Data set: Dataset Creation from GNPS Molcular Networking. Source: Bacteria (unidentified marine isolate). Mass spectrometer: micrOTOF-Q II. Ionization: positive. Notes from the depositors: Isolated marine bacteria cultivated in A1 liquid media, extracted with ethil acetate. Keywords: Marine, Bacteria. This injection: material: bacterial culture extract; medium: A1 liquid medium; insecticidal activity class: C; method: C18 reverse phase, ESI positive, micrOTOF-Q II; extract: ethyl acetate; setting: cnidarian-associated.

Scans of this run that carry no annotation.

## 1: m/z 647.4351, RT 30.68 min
m/z 134.0948/3; 135.0787/2; 271.2234/2; 293.1701/6; 307.2212/3; 333.1980/3; 334.2065/2; 349.2270/82; 350.2281/24; 351.2366/3; 357.2337/3; 372.2495/2; 385.2497/2; 387.2767/23; 388.2806/9; 474.3091/10; 475.3117/4; 502.3136/3; 506.3188/7; 507.3240/2; 520.3304/16; 521.3370/8; 522.3494/52; 523.3503/21; 524.3489/3; 631.4057/4; 632.3945/3; 645.4168/9; 647.4319/100

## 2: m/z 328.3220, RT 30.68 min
m/z 93.0651/2; 95.0809/9; 109.1008/4; 137.1377/2; 161.0909/2; 250.7934/2; 264.1739/2; 274.2020/2; 280.6982/4; 285.1621/2; 288.1421/2; 296.2792/2; 297.2861/2; 300.1621/4; 310.3112/27; 310.9283/2; 311.1621/4; 311.2950/87; 312.2936/19; 313.3041/3; 315.1862/2; 326.1913/3; 326.2767/3; 328.3182/100

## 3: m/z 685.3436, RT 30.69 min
m/z 118.0655/8; 132.0800/16; 174.1295/81; 175.1336/9; 331.2202/7; 332.2225/3; 339.0932/2; 345.2340/9; 346.2342/4; 347.2481/100; 348.2502/25; 349.2556/5; 462.2853/3; 502.3254/4; 504.3365/12; 505.3415/4; 512.2206/7; 513.2211/3; 516.3392/7; 517.3404/2; 518.3524/28; 519.3586/13; 520.3550/3; 543.2869/3; 683.3745/8; 683.6132/2; 685.3404/37

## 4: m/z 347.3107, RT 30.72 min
m/z 91.0498/10; 105.0664/10; 106.0619/24; 109.0963/9; 115.0503/15; 117.0537/37; 118.0656/82; 130.0645/36; 131.0730/9; 132.0788/87; 133.0851/13; 144.0820/24; 145.0886/21; 158.0958/33; 174.1275/37; 259.1314/12; 260.1777/13; 261.1793/10; 273.1470/13; 287.1535/20; 289.1671/22; 298.1677/8; 299.1571/8; 300.1699/13; 301.1617/21; 305.2035/11; 315.1774/17; 316.1962/9; 317.2006/27; 320.2081/7; 328.2509/11; 329.2036/20; 330.2076/17; 331.1982/23; 332.2132/12; 345.2326/100

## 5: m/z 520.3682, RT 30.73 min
m/z 106.0657/9; 116.0516/7; 117.0530/4; 118.0626/31; 132.0794/64; 133.0850/11; 134.1009/9; 141.1159/6; 144.0857/8; 145.0880/10; 158.1033/6; 159.1098/5; 174.1313/36; 270.0793/9; 270.3145/5; 271.0652/4; 288.0833/18; 298.3463/7; 315.1721/5; 317.2056/7; 345.2340/39; 346.2325/12; 347.2490/100; 348.2557/27; 349.1716/40; 350.1833/8; 404.3067/14; 405.2976/4; 432.2440/9; 462.2755/12; 463.2876/7; 481.3294/4; 488.2787/5; 503.3165/5; 505.3297/6; 518.3499/76

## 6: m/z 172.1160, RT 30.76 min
m/z 91.0496/24; 93.0522/35; 94.0603/16; 102.0453/13; 103.0561/36; 105.0741/10; 106.0651/25; 115.0529/100; 116.0518/21; 117.0536/70; 118.0655/45; 119.0664/11; 128.0661/12; 130.0651/58; 131.0724/12; 131.9812/7; 132.0694/16; 134.0905/10; 139.0599/10; 142.9735/4; 144.0807/20; 145.0841/19; 156.0778/15; 158.1356/10

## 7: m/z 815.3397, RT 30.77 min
m/z 116.0520/11; 439.1321/78; 440.1370/38; 441.1309/100; 442.1320/17; 443.1299/4

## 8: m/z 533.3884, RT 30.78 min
m/z 95.0812/3; 133.0872/4; 265.2593/2; 305.1605/2; 309.2783/100; 310.2814/22; 362.2355/2; 363.2507/3; 478.2829/4; 479.2914/3; 480.2246/3; 504.3080/5; 518.3390/3; 519.3242/14; 520.3165/6; 530.4923/4; 531.3511/4; 531.4681/3

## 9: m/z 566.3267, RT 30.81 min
m/z 106.0649/4; 117.0577/3; 118.0628/25; 132.0794/56; 133.0826/4; 144.0804/6; 145.0884/8; 146.0959/3; 158.0954/4; 159.1061/6; 174.1300/100; 175.1329/13; 329.1969/3; 330.1945/2; 331.2167/14; 332.2171/5; 345.1421/4; 347.1562/7; 362.1804/5; 363.1677/3; 377.2033/29; 378.1870/13; 379.1953/3; 393.1949/4; 394.1953/2; 564.5786/2; 566.3208/5

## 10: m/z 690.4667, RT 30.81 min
m/z 132.0801/7; 174.1297/81; 175.1330/5; 330.2059/2; 345.2325/19; 346.2339/4; 347.2480/100; 348.2512/16; 518.3502/8; 519.3533/3; 520.3678/7; 675.4414/17; 676.4427/10; 677.4510/4; 690.4611/6

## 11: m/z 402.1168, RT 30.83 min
m/z 265.0340/11; 277.0345/2; 293.0253/9; 296.2200/2; 302.0280/6; 313.1575/4; 315.1592/4; 320.0375/100; 321.0408/17; 322.0385/5; 329.1674/21; 330.1740/11; 338.1663/2; 340.1953/2; 343.2022/2; 344.2189/3; 345.1957/32; 346.2026/11; 347.2330/2; 353.1975/5; 354.1936/2; 355.1946/5; 371.2169/6; 386.2399/2; 400.3007/5; 402.1160/81

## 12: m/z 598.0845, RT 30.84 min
m/z 117.0885/51; 132.0580/20; 133.0831/100; 174.1310/20; 265.1707/17; 271.2643/18; 283.1784/36; 309.2711/96; 311.2586/16; 313.3033/57; 327.1991/30; 333.1808/15; 347.2482/25; 353.2135/35; 357.2366/28; 357.3329/62; 363.2127/17; 371.2298/29; 372.2423/22; 387.2787/86; 388.2888/32; 393.2228/20; 397.2430/49; 398.2381/15; 407.1993/17; 408.2628/18; 415.2504/47; 423.2598/19; 424.2924/17; 425.2670/18; 503.2974/17; 566.3226/18; 581.4664/27; 595.3965/37; 595.5955/29; 596.4037/84
